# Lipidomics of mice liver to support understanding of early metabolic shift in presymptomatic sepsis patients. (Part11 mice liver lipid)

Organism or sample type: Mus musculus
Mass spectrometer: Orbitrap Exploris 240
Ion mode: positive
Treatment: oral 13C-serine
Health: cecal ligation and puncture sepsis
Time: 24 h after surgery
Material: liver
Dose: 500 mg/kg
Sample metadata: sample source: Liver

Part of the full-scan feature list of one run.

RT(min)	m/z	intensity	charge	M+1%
10.49	768.553	3.3e8	1	52
10.49	998.288	4.2e7	1	95
10.49	202.078	4.0e6	-	-
10.50	1054.352	3.3e6	1	91
10.52	758.571	3.0e6	1	55
10.52	706.496	3.0e6	1	45
10.52	1026.319	2.1e6	1	100
10.52	787.528	1.5e6	2	89
10.53	736.543	6.6e7	1	52
10.53	663.454	4.6e7	1	45
10.53	680.480	3.1e7	1	50
10.53	764.575	3.1e6	1	54
10.53	744.553	2.2e6	1	49
10.54	750.559	2.0e6	1	51
10.55	722.527	1.1e7	1	50
10.55	1398.988	1.5e6	1	110
10.56	708.511	2.7e7	1	49
10.56	796.622	1.4e6	1	50
10.57	685.435	4.9e6	1	44
10.58	794.569	5.0e6	1	58
10.58	701.410	3.5e6	1	44
10.90	662.572	2.3e6	1	47
10.90	720.590	1.5e6	1	44
10.91	639.496	5.6e6	1	43
10.91	655.470	4.5e6	1	45
10.91	634.541	4.2e6	1	40
10.92	836.616	4.3e6	1	55
10.92	766.536	2.1e6	1	49
10.93	744.554	2.6e7	1	50
10.93	774.601	3.3e6	1	52
10.95	812.616	3.0e7	1	53
10.96	834.599	1.7e6	-	-
11.11	746.606	1.8e6	1	50
11.25	824.616	1.8e6	1	53
11.57	663.496	2.7e6	1	50
11.57	679.470	1.9e6	1	53
11.58	658.541	3.8e6	1	49
11.71	800.616	3.8e6	1	54
11.79	770.569	1.7e6	1	50
11.91	758.570	2.6e6	1	52
11.91	786.601	2.2e6	1	48
11.91	838.632	1.8e6	1	55
12.03	862.632	1.6e6	1	58
12.03	785.653	1.6e6	1	64
12.17	762.601	1.5e6	1	50
12.27	684.203	1.8e6	1	63
12.52	892.298	4.3e6	1	83
12.52	634.541	2.8e6	1	47
12.52	811.669	1.7e6	-	-
12.53	639.496	2.8e6	1	49
12.53	655.470	1.9e6	1	47
12.55	662.572	1.5e6	1	49
12.57	788.616	2.9e7	1	53
12.94	838.632	1.9e6	1	56
13.12	610.540	2.5e7	1	42
13.12	631.470	8.2e6	1	46
13.12	638.572	5.8e6	1	45
13.12	652.588	3.6e6	1	51
13.12	1208.002	2.4e6	1	78
13.13	615.496	2.2e7	1	44
13.14	774.252	1.8e6	1	70
13.17	840.649	1.5e6	1	44
13.19	1072.307	8.2e7	1	104
13.19	1128.370	6.0e6	1	103
13.19	202.078	5.3e6	1	15
13.19	1100.338	4.1e6	1	109
13.20	814.632	2.0e7	1	57
13.20	1114.346	2.1e6	1	94
13.20	746.570	2.0e6	1	38
13.20	836.614	1.6e6	1	49
13.20	203.086	1.5e6	-	-
13.20	803.590	1.4e6	-	-
13.21	984.237	1.6e6	1	96
13.22	636.556	1.3e7	1	48
13.22	641.512	1.1e7	1	48
13.22	657.486	5.6e6	1	42
13.22	664.588	3.3e6	1	41
13.22	678.603	2.3e6	1	46
13.23	848.272	3.3e6	1	83
13.23	614.550	1.5e6	1	51
13.27	799.669	2.2e6	1	54
13.28	796.585	4.5e6	1	56
13.29	536.613	1.7e6	1	46
13.29	773.653	1.6e6	1	48
13.49	984.237	2.4e6	1	95
13.53	924.270	1.9e6	1	87
13.53	548.504	1.9e6	1	35
13.55	686.572	7.8e6	1	51
13.55	691.527	7.6e6	1	48
13.55	707.501	4.2e6	-	-
13.56	708.509	3.2e6	1	40
13.56	714.603	1.7e6	1	58
13.58	966.317	1.5e7	1	89
13.60	722.528	1.4e6	-	-
13.61	813.684	9.7e7	1	65
13.61	1146.326	6.7e7	1	114
13.61	835.666	2.0e7	1	66
13.61	202.078	7.2e6	1	9
13.61	1174.356	3.4e6	1	96
13.61	851.640	2.6e6	1	71
